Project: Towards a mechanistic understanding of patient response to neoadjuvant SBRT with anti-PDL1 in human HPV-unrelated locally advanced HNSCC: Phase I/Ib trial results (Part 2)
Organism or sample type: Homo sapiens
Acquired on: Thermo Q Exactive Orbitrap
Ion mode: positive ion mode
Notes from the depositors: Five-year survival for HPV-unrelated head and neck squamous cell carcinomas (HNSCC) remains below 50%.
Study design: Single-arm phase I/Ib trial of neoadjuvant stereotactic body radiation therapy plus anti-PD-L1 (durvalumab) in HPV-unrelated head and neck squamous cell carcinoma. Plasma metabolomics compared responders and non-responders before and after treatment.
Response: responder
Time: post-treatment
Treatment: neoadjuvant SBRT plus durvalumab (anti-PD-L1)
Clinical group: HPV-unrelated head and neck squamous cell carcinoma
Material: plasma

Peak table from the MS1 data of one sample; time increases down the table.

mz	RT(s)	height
342.868	225	5.8e3
137.096	225	5.7e3
278.824	225	5.6e3
242.847	225	5.3e3
160.996	225	5.2e3
127.086	225	5.1e3
230.894	225	4.9e3
178.881	225	4.8e3
266.849	225	4.4e3
148.112	225	4.3e3
164.143	225	3.6e3
225.881	225	3.5e3
129.102	225	3.3e3
908.509	225	3.3e3
224.865	225	3.1e3
865.528	225	3.0e3
174.128	225	3.0e3
200.949	225	3.0e3
151.123	225	2.8e3
780.551	225	1.3e5
140.068	225	7.6e4
100.112	225	6.9e4
332.331	225	5.8e4
725.557	225	3.7e4
832.582	225	3.0e4
804.551	225	2.7e4
284.331	225	2.6e4
173.201	225	2.4e4
542.321	225	2.3e4
830.567	225	2.1e4
256.299	225	2.1e4
125.082	225	1.8e4
94.065	225	1.6e4
835.602	225	1.1e4
326.378	225	1.1e4
840.526	225	1.1e4
778.534	225	1.0e4
768.553	225	9.8e3
828.552	225	8.8e3
79.990	225	8.6e3
850.553	225	8.6e3
795.572	225	8.4e3
866.540	225	8.4e3
754.535	225	8.2e3
796.582	225	7.8e3
790.571	225	7.4e3
766.535	225	7.0e3
354.285	225	6.6e3
794.567	225	6.3e3
753.588	225	5.5e3
824.555	225	5.3e3
835.664	225	5.3e3
750.542	225	4.9e3
740.521	225	4.7e3
742.573	225	4.7e3
799.543	225	4.6e3
763.593	225	4.4e3
751.573	225	4.3e3
839.513	225	4.3e3
65.019	225	4.1e3
604.311	225	3.9e3
816.587	225	3.8e3
569.340	225	3.2e3
249.915	226	1.6e4
91.504	226	3.5e5
114.517	226	1.3e5
99.531	227	7.5e4
208.039	227	3.3e5
317.659	227	3.2e5
204.020	227	3.2e5
137.998	227	2.9e5
546.354	227	2.5e5
180.044	227	2.4e5
701.559	227	2.3e5
114.558	227	2.2e5
731.606	227	2.0e5
343.924	227	2.0e5
341.923	227	2.0e5
104.030	227	1.8e5
223.014	227	1.8e5
812.614	227	1.5e5
130.035	227	1.4e5
336.909	227	1.3e5
315.929	227	1.3e5
729.590	227	1.3e5
295.648	227	9.5e4
153.033	227	7.4e4
68.993	227	3.5e5
400.764	227	3.4e5
94.545	227	3.3e5
354.931	227	3.3e5
810.601	227	3.2e5
287.632	227	3.1e5
82.537	227	3.1e5
221.994	227	2.8e5
134.530	227	2.7e5
288.633	227	2.5e5
94.547	227	2.4e5
182.962	227	2.4e5
482.324	227	2.0e5
311.162	227	2.0e5
808.584	227	2.0e5
186.000	227	1.9e5
184.013	227	1.8e5
103.011	227	1.8e5
73.532	227	1.7e5
184.073	227	1.7e5
185.988	227	1.6e5
123.049	227	1.6e5
240.099	227	1.6e5
298.145	227	1.6e5
104.955	227	1.5e5
408.258	227	1.5e5
328.879	227	1.4e5
164.994	227	1.4e5
162.993	227	1.4e5
331.675	227	1.4e5
494.323	227	1.4e5
288.160	227	1.3e5
806.568	227	1.2e5
92.006	227	1.2e5
318.657	227	1.0e5
189.489	227	9.3e4
544.338	227	8.8e4
187.997	227	8.6e4
227.970	227	8.2e4
403.761	228	8.1e4
203.022	228	3.6e5
104.008	228	2.2e5
161.995	228	1.9e5
343.285	228	1.8e5
151.950	228	1.8e5
214.014	228	1.6e5
310.663	228	1.5e5
134.032	228	1.3e5
123.955	228	1.3e5
125.956	228	1.1e5
138.541	228	1.1e5
130.958	228	1.0e5
139.924	228	8.6e4
288.640	229	3.7e5
406.747	229	3.5e5
481.981	229	3.4e5
525.008	229	3.2e5
297.146	229	3.1e5
225.972	229	3.1e5
133.993	229	3.0e5
407.756	229	2.9e5
167.986	229	2.3e5
311.661	229	2.2e5
116.517	229	2.2e5
86.559	229	2.0e5
418.747	229	1.8e5
419.755	229	1.6e5
191.982	229	1.6e5
95.003	229	1.6e5
225.986	229	1.5e5
184.010	229	1.3e5
131.023	229	1.3e5
378.242	229	1.2e5
176.492	229	1.1e5
137.964	229	1.0e5
72.990	229	9.7e4
244.997	229	9.1e4
401.263	229	3.2e5
420.763	229	2.7e5
297.645	229	2.7e5
483.982	229	2.2e5
137.038	229	2.0e5
186.943	229	1.9e5
184.018	229	1.8e5
179.991	229	1.8e5
121.958	229	1.7e5
380.256	229	1.7e5
302.019	229	1.7e5
129.959	229	1.7e5
289.132	229	1.6e5
150.988	229	1.6e5
408.246	229	1.5e5
122.964	229	1.5e5
129.524	229	1.5e5
141.951	229	1.3e5
187.984	229	1.2e5
290.140	229	1.2e5
108.523	229	1.2e5
367.991	229	1.2e5
330.876	229	1.1e5
108.961	229	1.1e5
127.972	229	1.0e5
131.021	229	2.1e5
125.964	229	1.4e5
230.005	229	1.2e5
344.922	229	1.0e5
204.011	230	1.6e5
95.060	230	1.5e5
113.518	230	3.3e5
401.763	230	2.1e5
203.971	230	1.9e5
289.641	230	1.8e5
70.991	230	1.6e5
369.351	230	1.2e5
482.984	230	1.2e5
485.980	230	1.1e5
313.853	230	1.1e5
422.263	230	1.1e5
312.162	230	1.0e5
528.006	230	9.5e4
209.024	230	8.8e4
120.025	230	3.6e5
211.010	230	3.6e5
81.045	230	2.5e5
243.002	230	2.0e5
210.016	230	1.6e5
244.000	230	1.3e5
151.996	230	1.1e5
212.986	231	3.7e5
118.527	231	3.7e5
143.959	231	3.3e5
92.503	231	2.8e5
154.967	231	1.8e5
323.884	231	1.8e5
92.006	231	1.7e5
324.883	231	1.6e5
117.024	231	1.4e5
527.004	231	1.4e5
88.112	231	1.2e5
342.015	231	1.2e5
305.017	231	1.0e5
108.525	231	1.0e5
92.037	231	8.9e4
346.850	231	8.8e4
484.980	231	3.6e5
188.978	231	3.6e5
100.957	231	3.4e5
114.519	231	3.4e5
102.128	231	3.4e5
118.028	231	3.3e5
209.018	231	3.3e5
145.981	231	3.0e5
344.014	231	2.4e5
489.958	231	2.1e5
173.030	231	2.0e5
133.930	231	1.8e5
333.914	231	1.7e5
79.042	231	1.4e5
134.928	231	1.3e5
153.139	231	1.3e5
326.937	231	1.3e5
325.881	231	1.3e5
488.960	231	1.1e5
348.014	231	1.1e5
312.855	231	1.1e5
123.532	231	1.0e5
102.066	231	9.8e4
519.957	231	9.7e4
169.983	231	9.2e4
334.911	231	1.6e5
125.972	232	1.9e5
79.498	232	2.9e5
129.536	232	2.4e5
152.047	232	2.2e5
92.006	232	1.2e5
243.038	232	7.1e4
101.011	233	1.0e5
311.856	233	1.7e5
153.948	233	1.3e5
145.170	233	7.3e4
133.063	233	7.0e4
96.961	234	3.0e5
72.937	234	2.6e5
194.096	234	1.7e5
202.010	234	1.4e5
526.007	234	1.3e5
125.964	234	1.2e5
146.989	234	1.1e5
98.016	234	8.6e4
280.915	234	3.4e5
202.973	234	3.4e5
149.953	234	3.2e5
241.883	234	3.2e5
325.937	234	2.5e5
286.906	234	2.0e5
96.515	234	1.8e5
198.007	234	1.5e5
244.997	234	1.3e5
312.854	234	1.2e5
341.854	234	1.2e5
517.958	234	9.3e4
249.913	234	9.1e4
482.984	234	8.5e4
281.913	234	8.0e4
168.995	234	7.1e4
330.876	234	6.4e4
232.005	234	5.7e4
181.025	234	1.0e5
185.115	234	8.7e4
311.970	235	1.0e5
148.986	235	7.9e4
175.960	235	7.2e4
175.492	235	3.3e5
70.492	235	2.9e5
241.001	235	2.8e5
90.005	235	2.6e5
290.886	235	2.3e5
129.536	235	2.0e5
166.999	235	1.7e5
326.880	235	1.5e5
98.016	235	1.3e5
341.923	235	1.3e5
181.993	235	1.2e5
328.878	235	1.2e5
105.963	235	1.2e5
178.026	235	1.2e5
89.002	235	1.1e5
150.128	235	9.8e4
161.995	235	9.8e4
203.994	235	7.9e4
120.015	235	7.8e4
78.500	235	6.6e4
254.915	235	1.2e5
142.959	235	1.2e5
95.973	235	8.3e4
490.996	235	7.5e4
101.509	236	1.5e5
442.970	236	1.1e5
339.855	236	1.0e5
108.517	236	9.5e4
119.025	236	3.1e5
125.954	236	7.6e4
119.514	236	7.1e4
142.962	236	1.7e5
69.495	236	1.5e5
99.514	236	1.3e5
197.013	236	1.0e5
113.515	236	7.2e4
287.980	237	1.1e5
380.256	237	9.4e4
483.982	237	7.3e4
173.956	237	3.5e5
222.016	237	3.1e5
139.963	237	3.0e5
133.927	237	2.7e5
310.855	237	2.5e5
119.523	237	2.3e5
197.037	237	2.1e5
169.006	237	1.5e5
277.859	237	1.4e5
175.511	237	1.2e5
369.351	237	1.0e5
117.529	237	9.5e4
125.038	237	8.1e4
183.985	237	3.7e5
161.494	237	2.1e5
121.023	237	1.4e5
170.985	237	1.3e5
209.025	237	1.2e5
112.522	237	1.1e5
227.015	237	8.3e4
220.040	237	7.3e4
125.964	238	2.0e5
87.004	238	1.9e5
89.002	238	1.1e5
134.928	238	8.5e4
285.893	238	7.4e4
96.961	238	3.7e5
225.015	238	3.5e5
196.993	238	2.3e5
122.964	238	1.5e5
289.889	238	1.1e5
275.938	238	1.1e5
67.996	238	9.8e4
517.958	238	7.5e4
202.509	238	8.6e4
320.884	238	3.2e5
105.520	238	1.9e5
197.001	238	1.8e5
115.527	238	7.3e4
341.854	238	5.6e4
127.967	239	3.4e5
308.857	239	3.3e5
126.955	239	2.6e5
313.928	239	1.8e5
190.967	239	1.4e5
332.911	239	1.4e5
166.476	239	1.1e5
115.979	239	1.0e5
129.952	239	9.0e4
211.003	239	7.2e4
173.001	239	6.4e4
150.991	239	5.6e4
298.829	239	5.1e4
195.020	239	3.7e5
135.992	239	3.0e5
327.918	239	1.8e5
107.517	239	1.5e5
336.909	239	1.4e5
235.973	239	1.2e5
89.003	239	1.0e5
316.891	239	1.0e5
105.954	239	7.0e4
